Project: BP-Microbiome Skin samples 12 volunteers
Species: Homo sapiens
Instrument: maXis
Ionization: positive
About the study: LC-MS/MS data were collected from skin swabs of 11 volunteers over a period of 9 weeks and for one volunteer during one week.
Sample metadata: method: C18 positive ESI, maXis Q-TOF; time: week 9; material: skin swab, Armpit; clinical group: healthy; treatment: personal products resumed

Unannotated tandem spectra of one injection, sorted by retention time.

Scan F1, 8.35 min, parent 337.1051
195.1730 [657]
202.8963 [408]
218.1549 [868]
252.8825 [697]
257.2479 [605]
291.1296 [605]
303.8182 [500]
317.2837 [631]
319.2804 [184]
335.2973 [776]
337.1045 [999]

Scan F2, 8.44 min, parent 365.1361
90.9763 [999]
149.0218 [279]
156.9533 [387]
186.9030 [396]
189.0069 [522]
200.0294 [459]
226.0198 [387]
226.9442 [324]
252.8791 [432]
257.0500 [495]
283.1160 [414]
290.2244 [405]
303.2292 [297]
320.8555 [297]
328.3516 [72]
331.3193 [441]
350.3352 [414]
365.1365 [459]

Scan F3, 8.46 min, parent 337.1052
107.9686 [232]
153.0528 [285]
213.0467 [165]
256.0311 [27]
300.8040 [201]
301.1695 [201]
319.2866 [205]
334.7038 [187]
335.0603 [205]
337.1064 [999]

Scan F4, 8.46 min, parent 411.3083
131.9930 [223]
156.1399 [117]
172.1147 [421]
173.1321 [187]
173.1557 [227]
177.1546 [282]
205.0908 [187]
215.9260 [176]
216.9262 [146]
221.0800 [212]
246.1874 [179]
345.3116 [40]
366.4094 [161]
393.3263 [128]
396.4193 [124]
408.4866 [198]
411.3102 [999]

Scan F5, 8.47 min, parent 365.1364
82.9446 [173]
138.9499 [104]
222.8244 [35]
230.1086 [347]
239.0934 [243]
251.1182 [266]
251.9726 [335]
263.1412 [312]
319.9090 [248]
334.2712 [312]
347.2944 [191]
347.3204 [237]
356.2950 [191]
359.2655 [450]
363.2895 [404]
365.1360 [999]

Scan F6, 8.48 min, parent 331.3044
127.1463 [450]
135.0018 [606]
147.0820 [393]
149.0597 [999]
153.1709 [475]
162.9087 [336]
165.9267 [279]
183.0933 [467]
196.0069 [450]
196.8929 [49]
203.0151 [344]
237.1517 [328]
267.1681 [377]
283.2365 [360]
283.8323 [49]
284.8138 [459]
313.2982 [156]
331.3030 [893]

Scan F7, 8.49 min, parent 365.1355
130.9763 [423]
159.2002 [288]
179.0994 [322]
200.8597 [316]
211.1215 [192]
265.1444 [169]
324.0003 [288]
344.7725 [265]
347.2760 [215]
347.3056 [215]
348.3251 [254]
360.7177 [164]
363.1305 [282]
365.1347 [999]

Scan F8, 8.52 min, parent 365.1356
135.0688 [956]
136.0687 [599]
158.9620 [642]
184.8934 [785]
252.8790 [999]
274.2819 [86]
294.9371 [385]
299.0997 [956]
299.6741 [86]
309.2053 [485]
317.9954 [628]
324.0038 [500]
347.2833 [257]
359.2428 [642]
363.2516 [656]

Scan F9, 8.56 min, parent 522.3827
89.0681 [248]
115.1124 [847]
143.1107 [308]
159.1399 [256]
167.1143 [282]
173.1527 [999]
174.1604 [248]
175.1352 [235]
185.1351 [578]
200.9187 [248]
214.1549 [408]
231.2003 [334]
233.1690 [378]
234.1853 [235]
269.7149 [256]
270.2114 [221]
272.2018 [304]
301.2151 [291]
347.2773 [235]
371.2400 [226]
381.3258 [543]
382.3297 [226]
480.4145 [278]
481.3779 [261]
509.4046 [274]
510.8908 [261]
511.8753 [395]
519.7173 [235]

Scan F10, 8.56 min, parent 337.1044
90.9806 [190]
103.0741 [415]
105.0676 [366]
107.9645 [260]
151.0964 [232]
229.8975 [556]
250.9229 [260]
256.2823 [401]
258.8538 [415]
269.0983 [127]
277.3125 [345]
293.1713 [359]
302.7965 [141]
309.1633 [422]
319.2763 [281]
337.1078 [999]

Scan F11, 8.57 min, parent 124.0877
114.5222 [171]
124.0888 [999]

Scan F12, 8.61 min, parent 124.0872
123.0940 [135]
124.0143 [109]
124.0386 [160]
124.0864 [999]

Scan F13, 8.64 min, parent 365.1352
80.9490 [553]
162.0498 [999]
163.1499 [648]
170.9706 [432]
184.8869 [959]
226.9510 [662]
232.9733 [270]
242.8460 [581]
249.9102 [621]
255.1033 [918]
268.3002 [769]
300.1322 [311]
303.0425 [419]
320.8593 [567]
331.1603 [837]
349.2089 [743]
363.1724 [635]
363.2481 [473]

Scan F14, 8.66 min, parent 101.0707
101.0708 [999]

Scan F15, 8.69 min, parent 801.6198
155.1777 [156]
195.2174 [257]
200.1279 [243]
225.1183 [174]
226.9504 [214]
227.1930 [192]
248.1659 [159]
301.1406 [181]
327.2792 [177]
342.7750 [159]
344.3299 [174]
346.7874 [210]
387.1808 [199]
389.9315 [156]
397.0809 [192]
401.3427 [188]
407.2103 [188]
411.3445 [865]
412.3413 [510]
413.2638 [999]
413.3520 [271]
414.8304 [185]
444.8473 [152]
487.1089 [199]
534.7945 [174]
708.3737 [177]
757.0433 [163]
794.2452 [156]

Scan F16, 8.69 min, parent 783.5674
167.0348 [305]
215.1469 [305]
242.8460 [305]
279.1930 [549]
289.0811 [297]
300.2287 [473]
300.2631 [351]
304.8377 [420]
310.8402 [305]
334.8314 [359]
393.2951 [976]
394.2931 [999]
408.3905 [389]
413.2674 [961]
441.3490 [404]
446.7192 [305]
485.2942 [389]
488.8699 [488]
581.7635 [336]
600.7158 [420]
617.7809 [397]
625.2942 [320]
649.0632 [336]
675.7227 [359]
692.7103 [313]
731.4953 [389]
780.9185 [427]
781.0564 [595]

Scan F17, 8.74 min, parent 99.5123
74.9373 [671]
97.0143 [969]
99.5150 [999]

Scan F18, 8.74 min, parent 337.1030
121.1004 [443]
136.0734 [461]
148.9393 [426]
151.0990 [313]
179.0861 [52]
184.8919 [347]
222.1750 [52]
245.2402 [295]
252.8633 [487]
279.2592 [174]
280.8860 [113]
302.7966 [435]
319.2836 [261]
321.3164 [999]
335.2969 [313]

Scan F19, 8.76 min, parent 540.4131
101.0937 [309]
115.1108 [321]
117.0905 [767]
173.1539 [999]
175.1283 [291]
185.1297 [363]
195.1296 [380]
215.1496 [357]
223.9296 [351]
231.2105 [375]
233.1825 [404]
243.1806 [369]
249.2047 [303]
269.7236 [434]
298.7456 [518]
300.8659 [303]
306.8939 [387]
369.9771 [321]
372.0946 [357]
381.2749 [357]
402.7533 [333]
465.3583 [363]
495.3828 [321]
511.3762 [440]
528.9897 [309]
538.4312 [541]
540.4077 [518]
540.4151 [321]

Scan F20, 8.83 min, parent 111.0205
98.9605 [674]
109.0219 [999]

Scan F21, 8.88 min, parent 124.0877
94.0032 [93]
124.0861 [999]

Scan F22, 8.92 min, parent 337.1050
75.0252 [384]
82.9447 [361]
97.1006 [500]
133.0894 [361]
151.1016 [615]
158.9647 [415]
182.9026 [507]
200.9529 [377]
226.9864 [500]
272.8455 [315]
279.1499 [438]
321.3297 [284]
335.2172 [246]
337.1058 [999]

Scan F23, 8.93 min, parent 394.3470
90.9769 [155]
149.0293 [169]
158.9637 [135]
175.0996 [172]
183.1904 [17]
184.8906 [192]
190.9191 [117]
203.0238 [106]
225.8856 [149]
226.9500 [226]
242.8399 [189]
266.0421 [46]
307.1816 [160]
322.2450 [115]
323.2747 [17]
324.2547 [117]
336.0949 [92]
351.8180 [120]
357.2153 [109]
367.2221 [132]
378.3216 [152]
385.8053 [146]
390.2066 [115]
394.3450 [999]

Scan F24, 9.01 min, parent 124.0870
107.0597 [107]
124.0880 [999]

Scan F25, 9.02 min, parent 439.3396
107.9687 [350]
137.0980 [367]
184.8136 [135]
222.9106 [158]
238.9000 [215]
242.8553 [305]
275.8845 [215]
300.8662 [169]
306.8924 [265]
316.8198 [299]
324.8526 [254]
339.0642 [361]
346.7885 [282]
356.7907 [254]
371.1599 [260]
371.2021 [497]
372.8047 [113]
375.1613 [248]
388.8058 [226]
393.3266 [401]
394.3365 [282]
415.2646 [293]
421.3499 [243]
423.3611 [192]
424.3228 [406]
436.1400 [169]
436.9665 [322]
439.3445 [999]

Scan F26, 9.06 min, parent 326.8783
90.9767 [999]
96.8910 [377]
131.0855 [452]
137.0350 [521]
140.0652 [289]
158.9627 [358]
167.0346 [371]
176.9720 [201]
190.9028 [308]
212.9219 [415]
220.8701 [201]
230.8691 [402]
230.8932 [314]
241.1048 [276]
251.1811 [377]
252.8316 [170]
259.1225 [276]
261.8882 [214]
267.1647 [295]
269.8978 [214]
271.8379 [220]
279.9089 [239]
284.9048 [540]
309.1599 [465]
325.2358 [276]

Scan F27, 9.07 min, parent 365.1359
76.9520 [331]
80.9472 [289]
84.9408 [271]
90.9730 [277]
131.9815 [379]
133.0823 [223]
170.9626 [409]
184.8920 [223]
218.9216 [301]
226.9485 [349]
250.8851 [277]
252.8701 [205]
252.9138 [187]
257.2539 [343]
260.8758 [259]
296.8794 [169]
300.8763 [180]
317.2584 [36]
320.8661 [241]
327.8329 [283]
328.9172 [120]
333.2070 [162]
351.2621 [229]
363.2326 [241]
365.1349 [999]

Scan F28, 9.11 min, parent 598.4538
115.1120 [848]
117.1088 [585]
158.9599 [535]
159.1401 [545]
173.1520 [656]
176.1375 [666]
177.1442 [565]
184.8866 [858]
185.1354 [535]
191.1668 [535]
191.9014 [666]
203.1654 [999]
214.1509 [717]
226.9513 [868]
227.0343 [575]
231.1968 [575]
232.1973 [555]
298.7391 [666]
309.2266 [686]
342.7898 [545]
347.2873 [525]
350.8156 [646]
362.9318 [575]
485.3584 [545]
508.6831 [525]
582.5982 [555]
596.3922 [545]
598.4509 [706]

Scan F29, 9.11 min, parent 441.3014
90.9750 [238]
100.9160 [169]
107.9687 [238]
150.0234 [230]
158.9671 [254]
184.8920 [165]
191.9014 [177]
214.1480 [274]
216.9220 [298]
226.9624 [157]
228.8771 [197]
239.2320 [222]
260.8826 [205]
273.1147 [230]
286.9119 [258]
303.8182 [205]
306.8889 [197]
312.9432 [157]
332.7213 [222]
340.7870 [218]
400.2603 [185]
415.2364 [157]
421.5062 [181]
423.3407 [161]
425.2734 [230]
439.3422 [210]
439.3819 [169]
441.3054 [999]

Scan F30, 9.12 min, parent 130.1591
79.0024 [357]
115.9628 [87]
116.9754 [362]
120.0266 [285]
130.1607 [999]

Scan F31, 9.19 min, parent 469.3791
90.9769 [208]
113.0253 [379]
138.9078 [272]
177.1124 [320]
184.9020 [240]
203.1256 [256]
218.9189 [187]
232.9794 [283]
242.8522 [176]
252.8824 [176]
284.8211 [219]
286.8041 [235]
287.1711 [262]
302.1019 [182]
303.8285 [208]
305.8416 [262]
312.9396 [305]
335.0896 [230]
395.2370 [176]
398.8138 [219]
404.9029 [246]
413.3305 [192]
423.8070 [187]
450.3736 [198]
451.3486 [224]
451.4035 [230]
467.3732 [283]
469.3830 [999]

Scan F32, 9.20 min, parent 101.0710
101.0725 [999]
101.0897 [400]
101.2417 [103]

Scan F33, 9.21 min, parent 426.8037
90.9744 [999]
104.0492 [235]
133.0869 [419]
184.8866 [257]
208.9118 [433]
217.1457 [455]
222.9103 [426]
239.1548 [330]
258.8921 [338]
260.8886 [521]
290.9799 [220]
310.9099 [228]
372.3745 [44]
383.2007 [287]
397.2269 [478]
398.2299 [367]
425.2523 [110]

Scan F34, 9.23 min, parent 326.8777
90.9768 [999]
91.9139 [92]
133.9896 [163]
158.9647 [825]
159.0596 [60]
159.9685 [288]
210.8817 [185]
213.1365 [271]
233.9024 [271]
238.8781 [212]
243.8907 [179]
279.9105 [239]
287.9056 [201]
302.8309 [250]
304.0256 [185]
305.9002 [223]
307.1915 [201]
308.2551 [87]
309.2261 [250]
310.8257 [190]
325.2392 [233]
325.2751 [233]
325.3325 [206]

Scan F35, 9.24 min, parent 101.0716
89.8258 [39]
94.2442 [516]
101.0702 [999]

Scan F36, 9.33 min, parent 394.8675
107.9688 [169]
123.9390 [376]
148.9807 [415]
158.9676 [370]
190.9086 [214]
200.9867 [422]
204.0334 [331]
204.0902 [175]
223.8853 [149]
226.9508 [999]
236.1367 [246]
242.1496 [234]
250.1569 [234]
256.9706 [182]
282.0770 [396]
322.2608 [311]
323.2711 [214]
325.2184 [227]
326.7833 [175]
348.8600 [246]
349.1868 [195]
358.1815 [78]
369.1866 [156]
376.8345 [292]
393.2992 [162]
393.3307 [253]

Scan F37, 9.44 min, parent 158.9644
90.9764 [999]
126.9627 [374]

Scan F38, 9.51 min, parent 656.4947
81.0313 [422]
96.0437 [436]
115.0783 [342]
115.1118 [537]
173.1540 [999]
175.1653 [496]
200.9528 [322]
206.9171 [329]
226.9564 [396]
231.1908 [335]
269.7479 [349]
293.1989 [315]
318.8613 [322]
328.8131 [396]
350.2871 [309]
350.8082 [469]
362.9300 [362]
373.2310 [309]
382.2796 [349]
388.9313 [309]
403.0012 [369]
416.1361 [349]
489.7758 [617]
518.8708 [349]
526.6658 [342]
608.6937 [315]
654.3513 [349]
654.5428 [375]

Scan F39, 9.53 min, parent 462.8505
90.9756 [409]
98.9822 [481]
125.0813 [327]
158.9636 [999]
159.9712 [472]
170.9757 [427]
221.9795 [608]
226.9520 [999]
227.9535 [427]
238.9490 [381]
245.1126 [563]
256.8970 [336]
256.9576 [418]
265.1929 [327]
267.0999 [381]
271.2582 [363]
274.8815 [372]
294.9388 [563]
342.8411 [572]
387.1219 [327]
395.0195 [436]
399.1234 [354]
400.2878 [390]
418.1740 [527]
421.3427 [381]
444.1974 [363]
447.4125 [581]
460.4059 [336]

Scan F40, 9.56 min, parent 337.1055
107.9708 [827]
151.0942 [734]
173.0877 [765]
191.9041 [749]
202.8254 [999]
226.9443 [780]
228.8740 [749]
282.2839 [390]
290.8751 [562]
319.1843 [656]
321.1263 [843]
321.1762 [640]
337.1075 [937]

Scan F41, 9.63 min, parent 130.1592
99.5162 [272]
108.5196 [254]
111.0209 [302]
130.1610 [999]

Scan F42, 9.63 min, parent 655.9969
81.0313 [168]
111.1187 [171]
115.1124 [476]
117.0924 [342]
121.0983 [171]
158.9671 [168]
173.1524 [999]
175.1324 [301]
175.1548 [197]
231.1859 [171]
241.2131 [238]
244.1581 [181]
252.2285 [209]
269.7185 [206]
272.1923 [178]
285.8185 [178]
298.7597 [200]
320.8593 [181]
327.7541 [203]
345.2491 [187]
352.7969 [174]
463.3641 [190]
485.7235 [187]
485.8067 [171]
505.3438 [190]
562.6671 [219]
598.4426 [193]
652.9687 [168]

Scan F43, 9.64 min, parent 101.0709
101.0726 [999]
101.4260 [176]

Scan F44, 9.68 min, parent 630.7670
90.9770 [435]
139.1518 [461]
140.0655 [384]
158.9609 [897]
190.9005 [529]
200.9586 [470]
226.9540 [999]
253.0819 [376]
255.2370 [418]
296.8698 [734]
308.2978 [376]
346.2401 [384]
371.1705 [393]
441.2117 [376]
446.7113 [393]
464.8063 [410]
474.0491 [435]
491.7668 [367]
495.5343 [376]
507.1425 [376]
549.3136 [418]
560.4536 [427]
562.4843 [427]
571.4489 [384]
613.4954 [367]
627.5687 [418]
628.4106 [376]
628.4946 [717]

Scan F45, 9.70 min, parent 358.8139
163.0771 [644]
164.0805 [290]
190.9033 [999]
208.9109 [458]
212.9017 [284]
213.1309 [496]
228.8980 [264]
274.9013 [297]
301.1420 [271]
310.8365 [174]
312.3208 [180]
319.7100 [419]
357.1473 [187]
357.1924 [322]

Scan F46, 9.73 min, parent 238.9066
90.9759 [999]
158.9270 [122]
197.1050 [714]

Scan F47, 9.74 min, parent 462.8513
80.9491 [342]
96.1002 [288]
158.9646 [369]
158.9897 [353]
159.1276 [157]
175.0102 [288]
181.9521 [299]
184.7812 [271]
184.8542 [87]
184.8849 [315]
226.9538 [999]
227.9578 [239]
229.2923 [136]
236.0633 [174]
239.0414 [212]
252.8698 [337]
261.9207 [168]
284.8079 [109]
294.9409 [179]
295.0979 [239]
296.8695 [217]
296.9928 [223]
329.8160 [206]
330.9940 [255]
397.2038 [152]
406.7652 [190]
421.3634 [179]
443.1844 [293]

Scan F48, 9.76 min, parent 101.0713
101.0709 [999]

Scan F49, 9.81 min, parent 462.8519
90.9759 [847]
158.9621 [715]
158.9848 [392]
159.9654 [247]
175.9530 [430]
183.2083 [247]
184.8922 [392]
200.9540 [424]
203.0550 [234]
226.9498 [999]
228.0030 [461]
242.8493 [234]
242.8958 [379]
268.8184 [215]
280.8898 [329]
285.8356 [322]
286.2963 [291]
295.1220 [379]
296.8612 [291]
345.0906 [373]
346.7840 [259]
347.8361 [272]
359.1191 [297]
387.1225 [278]
415.7715 [278]
438.8597 [240]
447.7706 [228]
460.8247 [228]

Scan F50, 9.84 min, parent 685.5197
81.0332 [397]
90.9770 [397]
115.1130 [411]
117.0944 [772]
156.0383 [439]
173.1530 [858]
184.8894 [999]
234.1857 [397]
243.1756 [468]
264.8761 [617]
266.9962 [510]
272.1892 [631]
289.2300 [390]
292.2229 [496]
295.2449 [425]
323.2068 [595]
346.9542 [418]
352.8031 [397]
387.2358 [404]
417.8006 [425]
420.7884 [418]
442.7997 [446]
480.3935 [418]
557.7787 [567]
628.9536 [489]
629.9561 [411]
658.8851 [418]
666.6282 [404]

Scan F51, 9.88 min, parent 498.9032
120.9867 [299]
158.9628 [554]
161.0138 [299]
161.0415 [554]
175.0048 [423]
177.1123 [321]
184.8892 [262]
193.0430 [379]
226.9530 [627]
242.8490 [262]
283.2164 [496]
284.0869 [460]
284.8178 [343]
286.8174 [452]
294.9359 [503]
296.8933 [321]
320.8575 [394]
346.7798 [306]
362.9267 [999]
367.0199 [314]
372.2291 [314]
385.9377 [292]
429.7410 [394]
435.8451 [299]
455.3695 [284]
471.7658 [284]
475.8549 [401]
477.8040 [335]
